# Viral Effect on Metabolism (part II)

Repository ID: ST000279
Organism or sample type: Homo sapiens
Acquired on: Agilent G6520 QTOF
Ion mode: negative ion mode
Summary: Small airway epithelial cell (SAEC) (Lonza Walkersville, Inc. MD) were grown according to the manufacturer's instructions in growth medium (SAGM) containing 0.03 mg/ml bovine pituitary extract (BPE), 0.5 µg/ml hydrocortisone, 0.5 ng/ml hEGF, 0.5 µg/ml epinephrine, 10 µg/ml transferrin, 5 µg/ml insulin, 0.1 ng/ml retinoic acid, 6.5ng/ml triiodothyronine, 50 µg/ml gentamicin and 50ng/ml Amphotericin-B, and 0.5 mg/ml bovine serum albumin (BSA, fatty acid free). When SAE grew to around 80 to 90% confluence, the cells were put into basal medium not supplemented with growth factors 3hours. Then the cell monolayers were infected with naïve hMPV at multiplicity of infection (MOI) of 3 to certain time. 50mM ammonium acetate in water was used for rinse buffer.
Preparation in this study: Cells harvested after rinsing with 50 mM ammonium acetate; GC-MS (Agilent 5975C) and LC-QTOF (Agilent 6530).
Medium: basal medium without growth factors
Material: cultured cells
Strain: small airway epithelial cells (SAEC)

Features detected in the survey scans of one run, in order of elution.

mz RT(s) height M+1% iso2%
186.977 1247 2.0e3 - -
253.069 1248 1.4e3 - -
263.040 1248 1.2e3 - -
475.298 1250 1.2e3 - -
196.993 1252 1.3e3 - -
255.024 1252 1.1e3 - -
214.913 1253 1.1e3 - -
325.021 1254 1.4e3 - -
463.280 1254 1.1e3 - -
565.322 1254 1.1e3 - -
188.938 1256 1.2e3 - -
423.276 1258 1.7e3 - -
304.169 1260 1.1e3 - -
168.965 1260 1.1e3 - -
247.053 1261 3.4e3 - -
473.277 1261 2.0e3 - -
489.276 1261 1.5e3 - -
297.202 1261 1.2e3 - -
173.077 1261 1.2e3 - -
463.290 1264 1.6e3 - -
419.269 1264 1.3e3 - -
275.105 1265 1.1e3 - -
188.939 1265 1.1e3 - -
559.935 1266 1.3e3 - -
214.915 1267 1.1e3 - -
271.083 1268 1.2e3 - -
235.181 1268 1.1e3 - -
257.924 1269 1.7e3 - -
442.015 1269 1.6e3 22 -
461.287 1270 1.3e3 - -
365.234 1270 1.2e3 - -
592.331 1271 1.1e3 - -
418.252 1273 1.2e3 - -
247.056 1274 3.3e3 - -
263.037 1274 1.5e3 - -
271.026 1274 1.4e3 - -
608.386 1275 1.1e3 - -
232.178 1278 1.2e3 - -
134.972 1279 1.7e3 - -
176.980 1281 1.2e3 - -
196.992 1283 1.3e3 - -
288.908 1284 1.1e3 - -
312.985 1285 1.3e3 - -
132.997 1286 1.3e3 - -
294.891 1286 1.2e3 - -
432.263 1288 1.2e3 - -
450.314 1290 1.7e3 - -
473.279 1292 2.2e3 - -
338.896 1292 1.5e3 - -
461.287 1294 1.5e3 - -
450.311 1295 1.5e3 - -
271.029 1297 1.6e3 - -
297.203 1297 1.1e3 - -
198.958 1298 1.2e3 - -
253.071 1299 1.6e3 - -
176.978 1299 1.3e3 - -
234.921 1300 1.8e3 - -
475.296 1302 1.2e3 - -
463.288 1302 1.1e3 - -
489.272 1304 1.2e3 - -
198.955 1307 1.5e3 - -
171.138 1307 1.2e3 - -
274.884 1310 1.2e3 - -
188.939 1310 1.1e3 - -
365.229 1313 1.2e3 - -
463.280 1313 1.2e3 - -
448.267 1317 1.2e3 - -
263.039 1318 1.7e3 - -
450.313 1318 1.6e3 - -
370.867 1320 1.2e3 - -
463.285 1323 1.1e3 - -
365.240 1324 1.1e3 - -
293.888 1326 1.2e3 - -
347.211 1327 1.2e3 - -
157.123 1328 1.8e3 - -
288.909 1329 1.7e3 - -
195.031 1329 1.1e3 - -
270.883 1332 1.5e3 - -
264.952 1334 2.0e3 - -
288.915 1334 1.2e3 - -
198.959 1336 1.2e3 - -
214.916 1337 1.1e3 - -
260.918 1339 1.4e3 - -
475.300 1341 1.2e3 - -
423.279 1342 1.3e3 - -
270.881 1343 1.8e3 - -
196.903 1343 1.4e3 - -
609.350 1344 1.2e3 55 -
275.105 1344 1.1e3 - -
270.933 1345 1.1e3 - -
259.921 1346 1.6e3 - -
195.034 1347 1.2e3 - -
370.865 1347 1.1e3 - -
167.023 1348 1.3e3 - -
255.024 1349 1.2e3 - -
198.955 1350 1.6e3 - -
325.020 1350 1.1e3 - -
255.027 1351 1.1e3 - -
397.863 1353 1.4e3 - -
254.904 1353 1.4e3 - -
